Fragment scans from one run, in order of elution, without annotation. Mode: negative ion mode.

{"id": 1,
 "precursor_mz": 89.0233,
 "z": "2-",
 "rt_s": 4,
 "masses": [50.815,54.001,57.329,60.666,71.013,77.719,77.726,77.730,77.737,77.741,77.762,77.767,77.776,77.785,89.023],
 "heights": [3,4,3,3,4,8,4,15,6,16,17,8,12,5,100]}

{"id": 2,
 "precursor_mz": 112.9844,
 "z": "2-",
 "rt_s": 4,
 "masses": [68.995,77.718,77.730,77.741,77.762,77.766,77.776,77.784,112.984,121.436,121.447,121.458,121.469,121.482,121.508,121.526,121.536],
 "heights": [100,7,11,11,15,6,10,7,8,8,6,12,9,5,20,9,7]}

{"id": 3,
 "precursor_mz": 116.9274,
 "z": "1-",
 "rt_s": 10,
 "masses": [59.816,63.558,77.710,77.719,77.728,77.734,77.743,77.752,77.764,77.768,77.776,80.386,99.925,116.927],
 "heights": [5,4,5,8,14,10,19,7,27,11,18,5,53,100]}

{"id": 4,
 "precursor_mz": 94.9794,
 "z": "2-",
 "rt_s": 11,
 "masses": [76.969,77.741,77.762,77.773,94.979],
 "heights": [100,5,7,5,39]}

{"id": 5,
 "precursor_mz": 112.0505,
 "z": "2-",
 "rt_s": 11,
 "masses": [52.284,59.959,77.720,77.729,77.734,77.743,77.748,77.752,77.763,77.775,77.787,95.269,112.050,121.448,121.466,121.474,121.483,121.493,121.505,121.516,121.527],
 "heights": [1,1,1,3,1,2,1,1,4,3,1,1,100,2,5,2,1,2,3,2,2]}

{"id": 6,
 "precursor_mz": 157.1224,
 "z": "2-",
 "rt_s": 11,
 "masses": [65.013,72.136,77.720,77.729,77.738,77.744,77.749,77.753,77.760,77.766,77.772,86.965,90.970,121.444,121.463,121.481,121.491,121.504,121.528,130.040,142.493,157.122],
 "heights": [1,1,2,4,5,2,1,1,5,2,3,1,2,3,6,2,2,5,3,2,1,100]}

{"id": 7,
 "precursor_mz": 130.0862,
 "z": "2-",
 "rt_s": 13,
 "masses": [77.718,77.728,77.733,77.739,77.744,77.754,77.758,77.761,77.766,77.771,77.774,77.779,93.484,121.446,121.466,121.475,121.485,121.495,121.510,121.520,121.535,130.086],
 "heights": [19,27,11,15,21,11,14,25,21,11,25,14,11,26,49,12,27,14,54,23,21,100]}

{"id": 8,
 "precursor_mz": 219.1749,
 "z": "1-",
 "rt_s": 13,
 "masses": [77.728,77.740,77.745,77.752,77.761,77.767,77.775,77.785,121.420,121.443,121.465,121.479,121.489,121.506,121.517,121.534,133.065,219.175],
 "heights": [9,16,4,4,10,6,10,4,4,9,18,4,11,15,6,6,12,100]}

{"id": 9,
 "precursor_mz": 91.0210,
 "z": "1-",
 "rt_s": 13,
 "masses": [59.966,74.990,75.961,91.021],
 "heights": [15,100,6,12]}

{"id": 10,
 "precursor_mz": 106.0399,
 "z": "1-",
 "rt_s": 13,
 "masses": [64.018,65.013,68.953,106.040],
 "heights": [14,15,3,100]}

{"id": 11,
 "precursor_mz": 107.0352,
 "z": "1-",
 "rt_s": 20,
 "masses": [65.013,66.009,107.035],
 "heights": [89,8,100]}

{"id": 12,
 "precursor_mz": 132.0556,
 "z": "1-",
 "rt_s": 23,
 "masses": [67.029,81.045,91.029,105.045,121.158,132.055],
 "heights": [77,16,100,23,12,71]}

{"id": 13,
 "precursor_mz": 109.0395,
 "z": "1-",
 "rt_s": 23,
 "masses": [58.029,67.029,82.029,109.039],
 "heights": [12,100,25,44]}

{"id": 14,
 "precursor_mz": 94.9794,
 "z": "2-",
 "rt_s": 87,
 "masses": [76.969,77.743,94.979],
 "heights": [100,4,38]}

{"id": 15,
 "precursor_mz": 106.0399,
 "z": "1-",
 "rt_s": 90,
 "masses": [64.018,65.013,79.029,106.040],
 "heights": [13,19,1,100]}

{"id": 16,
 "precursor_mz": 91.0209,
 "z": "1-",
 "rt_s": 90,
 "masses": [50.002,59.966,74.990,75.961,91.022],
 "heights": [9,15,100,7,8]}

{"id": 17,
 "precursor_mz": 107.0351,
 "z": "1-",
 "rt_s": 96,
 "masses": [65.013,66.009,107.035],
 "heights": [100,13,85]}

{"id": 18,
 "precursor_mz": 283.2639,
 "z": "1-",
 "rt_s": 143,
 "masses": [86.962,153.179,283.264],
 "heights": [2,1,100]}

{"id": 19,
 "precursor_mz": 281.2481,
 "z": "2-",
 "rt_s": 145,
 "masses": [64.484,77.718,77.732,77.740,77.748,77.755,77.765,77.771,77.776,83.793,121.421,121.439,121.448,121.466,121.481,121.493,121.514,121.535,133.107,211.610,281.248,301.856],
 "heights": [2,3,3,10,2,3,10,4,6,2,2,4,4,11,4,6,8,3,2,7,100,2]}

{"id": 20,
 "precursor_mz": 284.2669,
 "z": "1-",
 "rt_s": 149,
 "masses": [133.895,201.898,212.098,284.267],
 "heights": [2,1,3,100]}

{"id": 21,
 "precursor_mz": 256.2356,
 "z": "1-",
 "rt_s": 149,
 "masses": [76.943,115.042,122.936,213.077,256.236],
 "heights": [2,2,2,2,100]}

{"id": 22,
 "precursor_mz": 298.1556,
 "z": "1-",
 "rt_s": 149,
 "masses": [79.956,93.060,119.049,120.052,121.044,183.011,184.014,198.028,201.012,211.079,211.101,241.303,296.258,298.156],
 "heights": [3,1,3,3,1,21,18,1,1,2,2,1,4,100]}

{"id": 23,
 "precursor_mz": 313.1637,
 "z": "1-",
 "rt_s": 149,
 "masses": [81.952,119.049,125.158,128.885,165.017,183.010,184.015,185.006,225.028,313.167],
 "heights": [3,7,1,1,1,2,7,29,1,100]}

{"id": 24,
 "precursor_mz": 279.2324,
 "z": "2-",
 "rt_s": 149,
 "masses": [77.719,77.729,77.739,77.745,77.755,77.763,77.768,77.776,94.593,121.419,121.439,121.450,121.470,121.480,121.490,121.498,121.505,121.516,121.530,211.629,211.652,279.232],
 "heights": [4,7,8,4,3,12,4,8,3,3,4,4,11,4,9,3,7,7,6,5,4,100]}

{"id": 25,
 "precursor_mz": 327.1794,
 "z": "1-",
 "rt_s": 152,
 "masses": [81.952,119.049,120.052,183.012,184.014,185.006,210.870,210.894,325.294,327.183],
 "heights": [4,8,2,4,7,27,3,6,9,100]}

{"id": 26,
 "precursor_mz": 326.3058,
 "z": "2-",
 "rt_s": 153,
 "masses": [77.733,77.743,77.767,77.774,79.956,119.049,120.052,121.445,121.465,121.485,121.509,121.534,183.011,184.015,197.027,198.031,210.895,267.269,282.281,296.295,324.291,326.306],
 "heights": [2,4,3,2,4,6,5,3,4,2,4,2,31,27,2,2,3,2,2,4,30,100]}

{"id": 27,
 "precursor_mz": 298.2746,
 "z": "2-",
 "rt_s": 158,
 "masses": [77.733,77.742,77.764,77.775,79.956,119.049,120.052,121.451,121.469,121.487,121.497,121.511,121.520,121.534,183.011,184.015,210.891,254.249,268.264,296.260,298.275,301.814],
 "heights": [3,6,6,4,4,5,3,2,6,5,3,6,3,3,25,24,6,3,6,32,100,2]}

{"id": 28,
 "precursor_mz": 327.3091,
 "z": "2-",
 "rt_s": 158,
 "masses": [77.719,77.730,77.741,77.747,77.752,77.766,77.774,119.049,121.447,121.467,121.489,121.499,121.517,121.532,183.011,184.015,185.006,212.809,283.284,297.298,325.295,327.309],
 "heights": [3,7,11,3,4,7,8,5,7,13,8,4,7,7,7,6,23,6,3,3,27,100]}

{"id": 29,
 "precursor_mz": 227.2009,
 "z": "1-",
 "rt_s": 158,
 "masses": [77.697,77.718,77.730,77.742,77.764,77.770,77.779,121.441,121.464,121.488,121.498,121.507,121.518,121.536,211.401,211.425,227.201],
 "heights": [3,4,8,11,10,4,4,4,10,8,2,6,7,6,6,4,100]}

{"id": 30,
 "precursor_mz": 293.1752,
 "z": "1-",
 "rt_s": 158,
 "masses": [60.066,71.013,148.052,177.091,192.113,193.160,205.123,220.146,221.154,236.105,293.175],
 "heights": [4,7,13,8,5,11,20,40,87,100,23]}

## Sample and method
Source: Homo sapiens
MS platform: Thermo Q Exactive HF hybrid Orbitrap
Study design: Pancreatic cancer cells were treated with the glutamine antagonist DON or vehicle to test how broad glutamine antagonism affects metabolism. Lipidomics of treated cells examined changes in membrane lipids.
Sample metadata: treatment: vehicle (PBS); material: cultured PDAC cells; chromatography: HILIC; WatersTM CSH-C18 (2.1 x100 mm, 1.7 μm)
Title: Targeting Pancreatic Cancer Metabolic Dependencies through Glutamine Antagonism (Lipidomics-human)
